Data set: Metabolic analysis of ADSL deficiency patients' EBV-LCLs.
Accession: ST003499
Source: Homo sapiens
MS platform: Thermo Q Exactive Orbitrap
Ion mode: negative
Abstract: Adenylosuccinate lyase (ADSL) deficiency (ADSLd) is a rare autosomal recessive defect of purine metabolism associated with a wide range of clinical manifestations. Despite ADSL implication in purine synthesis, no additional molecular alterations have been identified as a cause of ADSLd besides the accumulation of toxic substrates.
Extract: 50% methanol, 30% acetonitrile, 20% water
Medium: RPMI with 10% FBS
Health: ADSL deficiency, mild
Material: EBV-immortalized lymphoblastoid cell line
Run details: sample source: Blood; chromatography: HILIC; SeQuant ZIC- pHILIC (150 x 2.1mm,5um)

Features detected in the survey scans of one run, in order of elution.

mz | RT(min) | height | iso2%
313.130 | 9.70 | 5.2e4 | -
292.892 | 9.70 | 4.9e4 | -
134.973 | 9.70 | 4.9e4 | -
96.977 | 9.73 | 4.0e5 | -
184.968 | 9.73 | 2.5e5 | -
176.044 | 9.73 | 1.9e5 | -
88.049 | 9.73 | 1.1e5 | -
140.978 | 9.73 | 9.7e4 | -
394.147 | 9.73 | 6.2e4 | -
216.037 | 9.73 | 5.2e4 | -
197.022 | 9.75 | 9.6e4 | -
255.088 | 9.75 | 5.3e4 | -
94.993 | 9.77 | 7.1e4 | -
400.868 | 9.77 | 5.3e4 | -
127.015 | 9.77 | 5.2e4 | -
159.066 | 9.79 | 2.1e5 | -
285.537 | 9.79 | 1.6e5 | -
256.096 | 9.79 | 1.3e5 | -
222.915 | 9.79 | 6.3e4 | -
219.209 | 9.79 | 6.0e4 | -
266.741 | 9.79 | 5.9e4 | -
226.049 | 9.79 | 5.2e4 | -
73.030 | 9.81 | 4.7e5 | -
125.900 | 9.81 | 2.7e5 | -
78.919 | 9.81 | 2.5e5 | -
122.968 | 9.81 | 1.4e5 | -
348.098 | 9.81 | 7.8e4 | -
312.012 | 9.81 | 7.7e4 | -
114.936 | 9.81 | 6.1e4 | -
283.155 | 9.81 | 6.0e4 | -
155.059 | 9.81 | 5.1e4 | -
594.063 | 9.83 | 1.2e5 | -
219.164 | 9.83 | 1.0e5 | -
94.993 | 9.83 | 9.0e4 | -
302.101 | 9.83 | 5.4e4 | -
76.970 | 9.85 | 4.0e5 | -
285.064 | 9.85 | 9.9e4 | -
310.903 | 9.85 | 8.9e4 | -
249.109 | 9.85 | 5.9e4 | -
169.051 | 9.85 | 4.9e4 | -
